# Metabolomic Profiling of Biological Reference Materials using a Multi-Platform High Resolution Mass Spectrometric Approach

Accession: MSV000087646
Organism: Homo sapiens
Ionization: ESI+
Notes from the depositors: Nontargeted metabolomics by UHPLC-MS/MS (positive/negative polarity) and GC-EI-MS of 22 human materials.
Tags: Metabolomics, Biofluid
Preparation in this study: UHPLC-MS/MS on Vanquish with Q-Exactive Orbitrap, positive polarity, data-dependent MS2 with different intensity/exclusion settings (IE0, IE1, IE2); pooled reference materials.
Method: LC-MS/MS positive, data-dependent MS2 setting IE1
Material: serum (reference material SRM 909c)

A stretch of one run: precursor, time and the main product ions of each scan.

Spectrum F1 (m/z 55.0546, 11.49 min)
n	Peak m/z	rel. int.
1	51.0233	217
2	53.0026	1771
3	53.0390	4114
4	55.0545	10000

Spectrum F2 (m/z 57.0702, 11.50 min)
n	Peak m/z	rel. int.
1	53.0025	10000

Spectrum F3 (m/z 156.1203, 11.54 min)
n	Peak m/z	rel. int.
1	59.0405	499
2	72.9372	1536
3	77.0418	1177
4	86.0964	442
5	90.9479	694
6	105.0730	10000
7	113.9639	1168
8	114.0668	547
9	114.9655	1774
10	131.9746	1091
11	132.9582	648
12	132.9763	1218
13	133.1044	3025
14	150.9690	803

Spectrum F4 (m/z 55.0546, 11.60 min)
n	Peak m/z	rel. int.
1	53.0026	1909
2	53.0389	3728
3	55.0545	10000

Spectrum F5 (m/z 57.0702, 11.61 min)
n	Peak m/z	rel. int.
1	53.0026	10000

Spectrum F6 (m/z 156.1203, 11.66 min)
n	Peak m/z	rel. int.
1	72.9371	1989
2	73.9377	597
3	77.0418	1267
4	90.9476	1600
5	105.0730	10000
6	113.9635	770
7	114.9651	1298
8	123.0833	565
9	131.9742	1285
10	132.9777	932
11	133.1045	3818
12	150.9686	711

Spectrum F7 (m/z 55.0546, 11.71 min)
n	Peak m/z	rel. int.
1	51.0234	174
2	53.0026	1746
3	53.0389	3652
4	55.0546	10000

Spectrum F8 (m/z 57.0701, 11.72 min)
n	Peak m/z	rel. int.
1	53.0025	10000

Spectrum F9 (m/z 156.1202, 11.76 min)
n	Peak m/z	rel. int.
1	51.0077	338
2	72.9372	1064
3	73.9377	464
4	77.0417	1027
5	90.9477	981
6	105.0730	10000
7	110.0596	602
8	113.9637	1106
9	114.9661	1252
10	131.9738	1060
11	132.9756	959
12	133.1046	3088
13	146.1591	493
14	148.0248	455

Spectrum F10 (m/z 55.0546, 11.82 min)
n	Peak m/z	rel. int.
1	51.0232	167
2	53.0026	2125
3	53.0389	3892
4	55.0546	10000

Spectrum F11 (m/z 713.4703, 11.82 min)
n	Peak m/z	rel. int.
1	92.0814	248
2	100.1121	990
3	182.1548	189
4	184.0735	510
5	209.1646	1107
6	210.1486	2164
7	227.1759	158
8	228.1588	623
9	243.1247	313
10	274.0207	157
11	326.2812	271
12	336.2269	943
13	337.2126	602
14	360.2408	520
15	377.2679	417
16	435.3335	299
17	436.3188	501
18	453.3432	246
19	454.3269	297
20	469.2950	355
21	486.3213	467
22	487.3046	356
23	562.3959	190
24	586.4078	620
25	677.4966	320
26	690.6164	157
27	695.4637	1011
28	713.4723	10000

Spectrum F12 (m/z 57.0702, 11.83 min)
n	Peak m/z	rel. int.
1	53.0026	10000

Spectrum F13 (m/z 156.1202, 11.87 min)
n	Peak m/z	rel. int.
1	55.0542	367
2	72.9373	1177
3	73.9375	561
4	77.0418	1106
5	78.9425	395
6	90.9476	559
7	93.0369	735
8	100.0393	492
9	105.0731	10000
10	113.9637	1083
11	114.9655	1343
12	121.0676	504
13	131.9742	899
14	132.9771	685
15	133.1043	3687

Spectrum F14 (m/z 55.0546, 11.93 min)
n	Peak m/z	rel. int.
1	53.0026	2004
2	53.0390	3916
3	55.0546	10000

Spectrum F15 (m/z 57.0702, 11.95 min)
n	Peak m/z	rel. int.
1	53.0025	10000

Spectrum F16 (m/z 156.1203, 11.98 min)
n	Peak m/z	rel. int.
1	52.9515	396
2	72.9373	826
3	77.0416	838
4	90.9476	673
5	93.0367	622
6	105.0731	10000
7	113.9638	884
8	114.0666	525
9	114.9675	515
10	118.0656	509
11	119.0729	1486
12	131.9744	1287
13	132.9770	1085
14	133.1042	3315
15	150.9690	583

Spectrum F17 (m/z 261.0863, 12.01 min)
n	Peak m/z	rel. int.
1	113.0344	502
2	124.1559	551
3	141.0525	616
4	225.1091	5527
5	261.0884	10000

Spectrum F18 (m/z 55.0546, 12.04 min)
n	Peak m/z	rel. int.
1	51.0233	182
2	53.0025	1804
3	53.0389	3738
4	55.0546	10000

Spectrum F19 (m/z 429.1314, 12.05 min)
n	Peak m/z	rel. int.
1	98.9842	302
2	142.9386	10000
3	375.2145	321
4	393.2226	1279
5	429.1316	7129

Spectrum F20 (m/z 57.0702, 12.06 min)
n	Peak m/z	rel. int.
1	53.0026	10000

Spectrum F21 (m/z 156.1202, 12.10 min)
n	Peak m/z	rel. int.
1	72.9373	928
2	77.0418	479
3	90.9477	555
4	93.0365	885
5	105.0730	10000
6	113.9638	1432
7	131.9747	582
8	132.9588	497
9	132.9757	496
10	133.1045	4338

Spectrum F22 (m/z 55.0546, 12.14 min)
n	Peak m/z	rel. int.
1	51.0234	197
2	53.0025	1890
3	53.0389	3572
4	55.0545	10000

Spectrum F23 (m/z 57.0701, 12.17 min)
n	Peak m/z	rel. int.
1	53.0025	10000

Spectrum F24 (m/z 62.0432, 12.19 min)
n	Peak m/z	rel. int.
1	59.5215	582
2	62.0432	10000

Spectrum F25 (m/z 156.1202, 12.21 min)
n	Peak m/z	rel. int.
1	62.9900	359
2	71.9793	349
3	72.9371	736
4	77.0417	1306
5	82.0656	363
6	90.9479	552
7	105.0730	10000
8	113.9635	955
9	114.9659	797
10	123.0837	536
11	131.9740	822
12	132.9772	590
13	133.0722	434
14	133.1043	3364

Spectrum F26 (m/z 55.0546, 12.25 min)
n	Peak m/z	rel. int.
1	51.0234	160
2	53.0026	2151
3	53.0390	3784
4	55.0546	10000

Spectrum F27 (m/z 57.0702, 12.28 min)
n	Peak m/z	rel. int.
1	53.0025	10000

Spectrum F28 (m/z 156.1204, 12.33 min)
n	Peak m/z	rel. int.
1	72.9370	502
2	73.9375	411
3	77.0418	904
4	92.0781	341
5	93.0367	340
6	93.0574	517
7	105.0730	10000
8	113.9635	709
9	114.9657	924
10	128.0075	1753
11	131.9742	351
12	132.9755	376
13	133.1044	3738

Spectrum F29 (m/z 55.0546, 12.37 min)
n	Peak m/z	rel. int.
1	51.0234	206
2	53.0026	1995
3	53.0390	3975
4	55.0546	10000

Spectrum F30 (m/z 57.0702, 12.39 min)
n	Peak m/z	rel. int.
1	53.0026	10000

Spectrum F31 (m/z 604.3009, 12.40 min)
n	Peak m/z	rel. int.
1	86.0964	307
2	104.1069	1683
3	184.0733	10000
4	586.2860	361
5	604.3011	1501

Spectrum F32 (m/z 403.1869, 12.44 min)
n	Peak m/z	rel. int.
1	107.0481	345
2	139.0757	356
3	146.1721	372
4	149.0601	379
5	167.0701	569
6	173.0502	323
7	313.1790	462
8	314.8047	356
9	349.2015	570
10	362.2035	1122
11	367.1673	362
12	367.2085	10000
13	403.1860	7026

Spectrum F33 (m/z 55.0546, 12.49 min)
n	Peak m/z	rel. int.
1	51.0232	106
2	53.0025	1763
3	53.0389	3350
4	55.0546	10000

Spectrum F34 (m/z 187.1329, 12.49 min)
n	Peak m/z	rel. int.
1	70.0994	551
2	83.0855	1516
3	88.0215	10000
4	105.0480	631
5	115.1478	472
6	145.1331	699
7	146.9610	610

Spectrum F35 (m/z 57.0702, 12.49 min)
n	Peak m/z	rel. int.
1	53.0025	10000

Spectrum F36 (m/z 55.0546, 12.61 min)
n	Peak m/z	rel. int.
1	51.0233	205
2	53.0026	1974
3	53.0389	3982
4	55.0546	10000

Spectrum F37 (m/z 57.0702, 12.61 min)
n	Peak m/z	rel. int.
1	53.0026	10000

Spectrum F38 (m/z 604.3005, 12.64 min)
n	Peak m/z	rel. int.
1	86.0962	457
2	104.1070	2922
3	184.0734	10000
4	586.2913	379
5	604.3041	1567

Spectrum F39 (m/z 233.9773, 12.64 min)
n	Peak m/z	rel. int.
1	99.0553	549
2	112.0631	1440
3	127.0740	3550
4	147.0320	10000
5	149.0291	5161
6	161.1204	402
7	162.0432	3618
8	164.0399	1702
9	182.9947	464
10	193.1317	801
11	233.9772	8086

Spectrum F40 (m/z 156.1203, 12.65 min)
n	Peak m/z	rel. int.
1	72.9372	847
2	73.9372	310
3	77.0417	1107
4	87.0626	322
5	90.9478	313
6	92.0801	452
7	93.0368	488
8	105.0730	10000
9	113.9642	565
10	114.9664	643
11	121.0676	403
12	123.0837	323
13	131.9742	449
14	133.1042	3552

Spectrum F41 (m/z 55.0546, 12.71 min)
n	Peak m/z	rel. int.
1	53.0026	1925
2	53.0390	3594
3	55.0546	10000

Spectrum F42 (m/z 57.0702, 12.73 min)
n	Peak m/z	rel. int.
1	53.0026	10000

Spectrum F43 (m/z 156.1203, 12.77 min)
n	Peak m/z	rel. int.
1	72.9372	706
2	73.9376	436
3	77.0419	883
4	87.0625	379
5	90.9477	457
6	93.0368	634
7	105.0731	10000
8	113.9636	763
9	114.9654	440
10	121.0680	426
11	131.9743	426
12	132.9760	569
13	133.1044	3691

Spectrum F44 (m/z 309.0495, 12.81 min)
n	Peak m/z	rel. int.
1	125.0572	511
2	171.0053	457
3	189.0164	1417
4	273.0732	10000
5	273.1851	385
6	291.1949	703
7	309.0505	1992

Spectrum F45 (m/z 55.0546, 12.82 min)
n	Peak m/z	rel. int.
1	51.0232	169
2	53.0026	2020
3	53.0390	3694
4	55.0546	10000

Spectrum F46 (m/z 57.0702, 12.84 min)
n	Peak m/z	rel. int.
1	53.0027	10000

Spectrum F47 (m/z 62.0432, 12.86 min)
n	Peak m/z	rel. int.
1	51.1549	279
2	55.5250	373
3	59.0163	262
4	59.5214	375
5	62.0433	10000

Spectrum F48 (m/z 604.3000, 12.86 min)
n	Peak m/z	rel. int.
1	86.0963	499
2	104.1070	3884
3	184.0733	10000
4	532.3026	429
5	586.2885	502
6	604.3010	2157

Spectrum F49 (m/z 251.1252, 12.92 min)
n	Peak m/z	rel. int.
1	67.0542	454
2	107.9671	254
3	119.0858	342
4	135.0806	312
5	155.1645	292
6	223.0744	675
7	251.1251	10000

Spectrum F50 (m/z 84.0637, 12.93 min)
n	Peak m/z	rel. int.
1	51.0017	1412
2	56.0497	10000
3	66.0199	1781
4	78.0426	1723

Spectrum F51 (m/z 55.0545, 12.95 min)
n	Peak m/z	rel. int.
1	51.0233	229
2	53.0026	2341
3	53.0389	3806
4	55.0545	10000
